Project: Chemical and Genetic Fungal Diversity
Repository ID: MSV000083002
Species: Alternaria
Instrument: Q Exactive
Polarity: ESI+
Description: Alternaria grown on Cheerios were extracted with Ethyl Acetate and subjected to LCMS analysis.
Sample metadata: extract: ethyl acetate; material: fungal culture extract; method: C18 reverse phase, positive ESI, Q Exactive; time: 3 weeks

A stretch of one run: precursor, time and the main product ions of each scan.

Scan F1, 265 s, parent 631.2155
278.9822 3
307.0138 3
334.9963 4
336.0033 15
336.0410 3
345.0157 9
350.0543 3
360.0384 5
374.0569 3
378.0498 100
379.0526 10
391.0678 4
392.0657 69
393.0680 7
416.1309 2
434.1124 95
435.1148 10
448.1281 40
449.1313 4

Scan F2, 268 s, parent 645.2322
278.9819 2
334.9948 2
336.0031 16
345.0158 7
350.0550 3
374.0547 4
392.0654 98
393.0682 10
448.1279 100
449.1309 13

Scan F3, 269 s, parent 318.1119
86.0963 4
123.0437 3
128.1067 4
134.0962 40
135.0995 6
161.0958 4
211.0636 2
229.0739 3
236.0572 4
254.0691 12
259.0596 20
272.0800 100
273.0837 6
277.0850 6
290.0904 28
291.0937 2
295.0957 20
313.1069 2

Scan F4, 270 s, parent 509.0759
330.9888 4
331.9962 4
347.9915 12
348.9987 4
383.0085 5
388.0223 3
396.9971 7
409.9947 4
411.0020 2
414.0018 3
425.0192 3
429.0129 2
431.2032 2
438.0264 2
452.0054 5
453.0130 77
454.0158 9
477.2082 5
480.0363 2
491.2228 4
509.0756 100

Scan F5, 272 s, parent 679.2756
219.0677 2
237.0792 26
249.0792 2
255.0898 15
313.1100 2
331.1211 2
359.1154 39
360.1186 4
377.1260 100
378.1295 10
395.1364 5
400.1419 11
499.1629 3
539.2305 4
679.2758 47

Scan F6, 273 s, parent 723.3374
203.1041 4
237.0793 40
249.0793 4
255.0899 22
260.0956 5
263.1312 5
263.1611 4
343.1507 13
359.1154 43
360.1188 4
377.1262 100
378.1296 10
385.1601 4
395.1369 5
400.1420 16
403.1727 9
403.2095 15
421.1889 10
443.2456 11
583.2928 36
584.2963 8
723.3389 64

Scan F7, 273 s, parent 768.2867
307.0128 39
310.0640 12
335.0075 25
352.1514 9
353.1541 9
356.0695 40
363.0748 12
374.0801 34
387.1477 6
387.2129 11
391.0701 85
392.0706 32
409.0803 8
431.1376 45
432.0955 9
432.1426 6
437.2148 25
438.2178 28
439.2261 9
448.1281 10
571.1844 100
572.1875 22

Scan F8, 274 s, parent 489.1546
74.0963 3
180.1015 2
278.9818 4
280.0496 2
334.9950 4
336.0031 20
345.0158 11
350.0547 4
374.0550 5
391.0573 5
392.0653 100
393.0680 12
419.0891 2
448.1279 60
449.1310 9
489.1552 2

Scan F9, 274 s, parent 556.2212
140.0680 6
147.1164 6
237.0793 59
249.0793 6
255.0899 38
260.0956 8
307.0133 15
349.0597 9
356.0696 11
359.1159 43
374.0788 15
377.0555 33
377.1271 100
378.1286 10
392.0781 34
395.1368 6
400.1423 26
416.1771 7
417.1216 17
467.1102 6
495.1065 10
556.2162 26

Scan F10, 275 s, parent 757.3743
163.0361 3
203.1037 6
343.1503 21
344.1540 2
401.1936 5
437.2144 100
438.2174 16

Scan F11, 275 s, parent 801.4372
247.1662 36
248.1697 3
387.2134 100
388.2169 14
401.1933 2
434.2061 9
434.7076 4
437.2146 53
438.2175 8

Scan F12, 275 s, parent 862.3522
309.0896 2
334.9945 2
336.0028 13
345.0154 6
350.0545 2
374.0547 4
391.0580 3
392.0650 100
393.0679 11
419.0889 2
448.1275 90
449.1305 13
622.1933 2
665.2483 2

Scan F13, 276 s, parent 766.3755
351.2143 2
352.1510 31
353.1543 4
401.1928 5
419.1689 4
437.2148 100
438.2178 16

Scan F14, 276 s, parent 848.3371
312.1697 2
336.0021 3
345.0157 4
360.0392 3
377.0410 2
378.0495 71
379.0524 8
392.0652 11
415.2314 2
417.2480 2
432.1179 2
434.1121 100
434.2072 3
435.1151 14
437.2146 4

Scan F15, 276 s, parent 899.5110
401.1937 4
437.2147 100
438.2177 16
439.2300 7
485.2863 33
486.2901 6

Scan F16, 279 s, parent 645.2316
278.9817 2
334.9948 3
336.0029 17
345.0155 7
350.0547 3
374.0551 5
392.0652 100
393.0681 11
448.1276 72
449.1306 10

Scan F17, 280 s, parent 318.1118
147.0914 2
161.0957 4
179.1061 6
229.0740 3
236.0575 4
254.0691 12
272.0799 100
273.0836 7
277.0854 7
278.0496 2
290.0904 29
295.0958 23
301.0852 5
313.1065 3
318.1132 3

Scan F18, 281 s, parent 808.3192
108.0931 6
121.1009 29
202.1347 8
228.0591 16
230.0746 13
274.0643 11
307.0129 24
335.0076 14
351.0741 10
363.0751 7
368.1057 7
370.1215 6
391.0702 49
392.0712 31
396.0995 12
398.1398 8
414.1112 31
432.0965 7
448.1278 10
471.1689 16
611.2151 100
612.2182 22

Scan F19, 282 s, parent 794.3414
228.0588 12
230.0746 35
258.0694 48
260.0852 7
307.0127 24
335.0074 14
336.0035 10
363.0740 6
370.1212 24
372.1365 7
382.1215 7
391.0699 45
392.0670 71
393.0697 9
400.1311 10
439.1783 7
448.1276 46
449.1302 7
457.1902 7
579.2270 6
597.2366 100
598.2397 26

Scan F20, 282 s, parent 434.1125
134.0961 4
143.0812 3
212.9714 3
226.9505 3
263.0235 5
278.9815 5
291.0181 9
335.0070 33
336.0063 17
336.0412 6
345.0157 15
347.0803 17
348.0847 8
359.0409 3
360.0392 9
377.0536 10
378.0497 100
379.0527 13
391.0699 28
392.0699 31
393.0721 8
434.1142 77

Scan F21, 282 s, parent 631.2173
263.0229 2
278.9817 2
291.0179 4
335.0074 22
336.0044 15
345.0158 9
347.0805 14
348.0847 5
350.0575 2
360.0394 4
374.0557 3
377.0534 8
378.0498 79
379.0531 7
391.0701 30
392.0667 65
393.0704 8
433.1170 75
434.1140 100
435.1155 10
448.1281 37
449.1310 4

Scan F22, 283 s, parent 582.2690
212.9713 8
220.0935 8
230.9822 9
245.0468 9
245.1504 32
254.0693 13
267.0667 13
270.0421 13
272.0800 100
288.0519 19
290.0904 31
295.0955 15
349.1426 10
362.1157 8
376.1057 8
377.0588 11
385.1991 27
394.1165 10
423.1340 7
424.1391 15
442.2236 59
463.1650 8

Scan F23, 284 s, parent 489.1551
180.1014 2
278.9816 4
280.0495 2
293.9924 2
334.9947 4
336.0030 22
337.0057 2
345.0156 11
350.0546 5
374.0548 6
391.0568 4
392.0650 100
393.0679 12
419.0887 2
448.1275 59
449.1307 8

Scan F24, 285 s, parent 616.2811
177.0879 3
207.0983 4
362.1046 2
363.1126 3
378.0499 10
391.0692 2
392.0733 5
393.0783 3
407.1249 7
417.1299 3
418.1347 4
419.1749 100
420.0975 5
420.1783 11
433.1154 2
434.1120 7
475.1894 3
574.2194 11

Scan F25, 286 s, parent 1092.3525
278.9818 2
334.9944 2
336.0031 17
345.0157 7
350.0547 3
374.0551 5
390.0700 2
392.0653 100
393.0682 10
419.0888 2
448.1277 80
449.1307 9

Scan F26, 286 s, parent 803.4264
178.0835 8
306.1411 2
345.1776 21
346.1809 4
387.1881 34
388.1913 7
392.0648 4
403.2092 3
438.2191 4
439.2303 100
440.2336 21
448.1289 4

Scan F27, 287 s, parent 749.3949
178.0835 16
245.1507 4
327.1671 6
345.1775 52
346.1805 6
385.1980 12
386.2014 9
387.1877 100
388.1908 13

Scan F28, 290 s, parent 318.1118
163.1115 3
229.0741 3
236.0577 4
254.0691 12
272.0800 100
273.0834 6
277.0851 5
278.0490 2
290.0905 29
295.0958 23
313.1063 3
318.1125 3

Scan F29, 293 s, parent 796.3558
230.0746 6
242.0748 5
258.0695 5
262.1010 11
307.0129 12
335.0075 9
336.0031 13
345.0159 5
374.0606 5
384.1374 7
391.0701 32
392.0669 100
393.0697 15
402.1475 15
429.1949 14
448.1279 68
449.1308 13
459.2055 50
460.2091 9
569.2426 7
599.2524 84
600.2558 19

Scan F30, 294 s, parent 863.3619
332.0806 4
336.0032 13
345.0159 5
350.0548 4
374.0549 4
392.0653 100
393.0681 13
394.0434 5
425.1273 6
448.1282 85
449.1318 13
469.1533 11
534.1890 4
549.2306 3
561.2095 4
576.2267 8
604.2219 13
605.2246 3
622.2313 13
623.2363 4
666.2576 11
667.2617 3

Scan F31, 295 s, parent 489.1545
278.9815 4
334.9946 4
336.0029 21
345.0155 10
350.0546 4
374.0547 6
391.0567 4
392.0650 100
393.0678 11
419.0887 2
448.1274 73
449.1306 10

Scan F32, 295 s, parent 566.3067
81.0697 3
95.0853 3
107.0853 2
109.1010 4
119.0853 3
121.1008 4
133.1010 3
135.1166 2
147.1166 3
163.0362 18
189.1632 4
220.0939 18
229.1557 75
230.1591 5
367.2621 3
369.2023 100
370.2055 11
385.2725 5
386.2759 3
387.2039 3
403.2830 5
566.3068 53

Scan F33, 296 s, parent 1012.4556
336.0025 9
358.1213 9
388.0829 43
389.0902 37
392.0652 64
402.0984 13
408.1735 12
413.0757 14
426.1844 17
438.1841 29
448.1278 42
458.1613 72
459.1654 9
526.2240 12
605.2780 20
607.2943 13
617.2772 9
635.2880 100
636.2916 22
653.2984 83
654.3022 18
694.3250 11

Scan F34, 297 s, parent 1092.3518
278.9817 2
334.9946 3
336.0028 18
345.0155 8
350.0546 3
374.0547 5
392.0650 100
393.0678 10
448.1275 84
449.1304 10

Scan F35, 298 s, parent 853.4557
210.0367 3
345.1775 3
392.0656 3
394.1976 17
395.2011 2
438.2237 100
439.2270 13
448.1274 3

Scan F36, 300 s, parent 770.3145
322.0600 25
336.0028 16
345.0157 6
350.0548 73
351.0576 8
368.0653 9
391.0833 9
392.0652 99
393.0678 13
407.1247 9
419.1255 57
420.1284 6
424.1280 5
437.1357 11
448.1277 66
449.1306 12
460.1523 8
499.1396 5
517.1491 64
518.1525 10
573.2112 100
574.2144 19

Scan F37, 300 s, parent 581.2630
212.9714 18
226.9506 7
230.9819 19
243.0652 6
245.0459 10
270.0417 40
275.0569 17
285.0284 7
287.0440 16
288.0522 51
293.0573 11
334.0724 11
361.1326 13
405.1225 10
423.1328 43
424.1403 100
425.1435 12
452.1346 14
454.1511 16
463.1638 22
464.1695 8
545.2405 12

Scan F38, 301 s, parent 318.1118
129.0544 5
211.0634 2
229.0739 3
236.0575 4
254.0690 12
272.0799 100
273.0832 6
277.0848 5
278.0499 2
290.0904 30
295.0957 21
296.0987 2
313.1060 3
318.1129 3

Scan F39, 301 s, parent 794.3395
334.9948 2
336.0031 15
345.0156 6
350.0545 2
374.0553 4
391.0634 3
392.0653 100
393.0681 13
419.0888 2
448.1278 92
449.1308 14

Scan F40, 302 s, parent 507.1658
95.0853 2
278.9819 2
334.9946 3
336.0029 17
345.0157 8
350.0548 4
374.0544 4
391.0565 3
392.0653 100
393.0681 10
448.1278 70
449.1310 9
489.1557 2

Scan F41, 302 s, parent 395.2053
69.0698 86
81.0697 57
85.0282 66
93.0696 43
95.0853 72
107.0853 57
109.1010 77
111.1165 88
119.0853 75
121.1010 50
133.1009 68
135.1164 74
139.1115 48
145.1009 48
147.1165 43
159.1165 47
198.1120 45
221.1529 51
291.1583 88
309.1678 64
359.1841 46
395.2024 100

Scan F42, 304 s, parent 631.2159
278.9819 2
334.9956 4
336.0031 14
336.0403 3
345.0160 10
350.0555 3
360.0391 5
374.0557 3
378.0498 94
379.0530 9
392.0655 64
393.0681 6
405.0733 2
434.1124 100
435.1154 10
448.1281 43
449.1305 4

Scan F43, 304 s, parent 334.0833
158.9735 8
176.9841 4
252.0300 6
270.0417 57
271.0444 4
273.0539 14
274.0577 4
287.0695 8
288.0518 56
289.0544 4
291.0644 9
292.0673 3
292.9892 3
293.0575 85
293.9921 5
294.0604 7
304.0720 13
305.0754 11
311.0680 16
315.0644 13
316.0689 6
334.0789 100

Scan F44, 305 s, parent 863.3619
332.0808 4
336.0030 14
345.0158 5
350.0545 4
374.0549 4
392.0653 100
393.0681 14
394.0409 4
425.1267 6
448.1281 93
449.1317 16
469.1530 12
534.1883 4
549.2281 3
561.2103 4
576.2265 9
604.2216 15
605.2258 3
622.2308 18
623.2349 4
666.2576 17
667.2604 4

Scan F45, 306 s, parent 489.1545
180.1014 2
278.9815 4
334.9946 4
336.0029 20
345.0155 10
350.0545 4
374.0548 6
391.0571 3
392.0650 100
393.0679 11
419.0889 2
448.1274 72
449.1306 10

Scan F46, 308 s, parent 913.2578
336.0029 15
345.0157 6
350.0551 3
374.0555 4
392.0651 100
393.0678 15
394.0695 2
419.1752 4
438.2234 14
439.2275 4
447.1205 6
448.1275 92
449.1305 17
450.1328 3
521.0649 4
537.0601 3
539.0762 7
674.1421 11
675.1448 2
698.1422 3
716.1533 46
717.1561 9

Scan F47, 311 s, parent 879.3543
336.0030 15
345.0162 5
350.0544 3
374.0548 4
390.0708 2
391.0580 2
392.0651 100
393.0683 12
419.0894 2
419.1714 2
448.1276 90
449.1305 12
536.2058 3
551.1830 6
563.1927 4
580.1844 22
581.1904 9
620.2183 3
624.2101 6
625.2173 9
638.2255 5
682.2499 4

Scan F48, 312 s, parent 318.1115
123.0437 6
161.0959 2
229.0740 3
236.0576 4
254.0689 12
267.1372 3
272.0798 100
273.0832 5
277.0851 6
278.0504 2
286.1793 3
290.0903 28
295.0956 23
296.0990 2
313.1066 3
318.1127 3

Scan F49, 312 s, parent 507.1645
81.0697 3
83.0854 3
95.0853 5
107.0851 3
113.0959 3
121.1009 3
123.1165 4
137.0596 3
269.1009 3
278.9820 3
334.9942 3
336.0031 17
345.0160 9
350.0548 3
374.0551 5
391.0573 3
392.0654 100
393.0681 12
448.1278 75
449.1310 11
471.2720 4
489.2803 4

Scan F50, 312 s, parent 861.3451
280.1810 3
308.1759 4
336.0028 14
345.0188 5
374.0549 4
392.0652 100
393.0679 11
401.0537 4
411.0623 4
413.0778 11
448.1276 86
449.1306 12
531.1931 6
546.2171 4
559.1874 6
574.2105 78
575.2137 17
602.2057 11
620.2154 16
621.2188 4
664.2421 32
665.2451 8

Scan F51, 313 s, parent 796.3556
243.1356 2
307.0129 6
308.0153 3
335.0057 4
336.0034 14
345.0154 5
374.0545 4
383.1818 9
391.0697 13
392.0656 100
393.0689 14
448.1277 95
449.1307 16
579.2260 3
580.2288 8
581.2367 7

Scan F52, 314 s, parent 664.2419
265.1582 4
280.1819 4
293.1525 5
308.1759 5
328.0129 5
344.9916 4
356.0080 3
369.0515 3
401.0546 6
411.0616 9
412.0686 4
413.0780 22
414.0819 3
531.1938 10
546.2181 6
547.2038 5
559.1879 9
563.1937 4
574.2106 100
575.2137 21
602.2057 10
664.2418 16

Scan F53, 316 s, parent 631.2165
278.9815 3
334.9947 3
336.0027 12
336.0405 4
345.0158 9
350.0556 2
360.0385 6
374.0559 2
378.0496 94
379.0526 9
392.0652 63
393.0688 6
434.1121 100
435.1146 11
448.1278 45
449.1312 5

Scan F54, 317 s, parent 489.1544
180.1013 2
278.9816 4
334.9947 3
336.0027 21
345.0154 10
350.0544 4
374.0547 6
391.0567 3
392.0649 100
393.0678 12
419.0888 2
448.1273 73
449.1304 11

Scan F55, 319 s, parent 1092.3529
278.9813 2
334.9945 3
336.0026 16
345.0152 7
350.0542 3
374.0545 5
392.0647 95
393.0676 10
448.1271 100
449.1301 13

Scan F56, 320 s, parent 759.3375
259.0997 17
277.1103 42
278.1138 3
295.1208 13
300.1261 7
353.1413 6
371.1527 4
381.1356 5
392.0655 4
399.1462 32
400.1500 4
417.1571 100
418.1607 12
435.1679 6
440.1729 24
441.1760 4
448.1278 4
759.3375 54

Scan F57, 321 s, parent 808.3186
121.1009 11
230.0749 3
243.1375 4
275.0715 4
307.0131 17
335.0075 11
336.0051 4
352.1111 7
363.0749 6
391.0700 31
392.0676 28
393.0694 4
396.1006 21
397.1037 5
414.1115 8
432.0953 5
448.1277 22
449.1306 5
471.1687 7
593.2034 7
611.2149 100
612.2186 24

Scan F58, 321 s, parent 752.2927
336.0030 3
392.0651 23
393.0682 3
448.1276 16
449.1310 2
526.1870 5
540.1669 4
554.1818 23
555.1889 100
556.1921 21

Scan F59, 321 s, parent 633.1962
243.1353 5
287.1633 6
296.0461 15
297.0534 12
328.1586 5
342.0517 6
373.0560 5
378.0492 6
379.0529 9
390.0881 6
392.0628 7
392.1040 5
393.0668 6
418.0826 17
435.1157 11
436.0922 52
437.0956 8
445.0416 5
448.1275 7
449.1307 5
494.1586 7
633.1971 100

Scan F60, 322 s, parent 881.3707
314.1870 5
326.0548 6
336.0028 14
345.0159 6
374.0547 4
392.0651 100
393.0679 16
448.1275 81
449.1306 16
521.2272 5
535.1863 8
549.2073 10
563.2184 6
577.2336 9
578.2404 10
593.1929 9
607.2079 5
622.2307 71
623.2334 15
640.2404 12
666.2560 4
684.2664 17
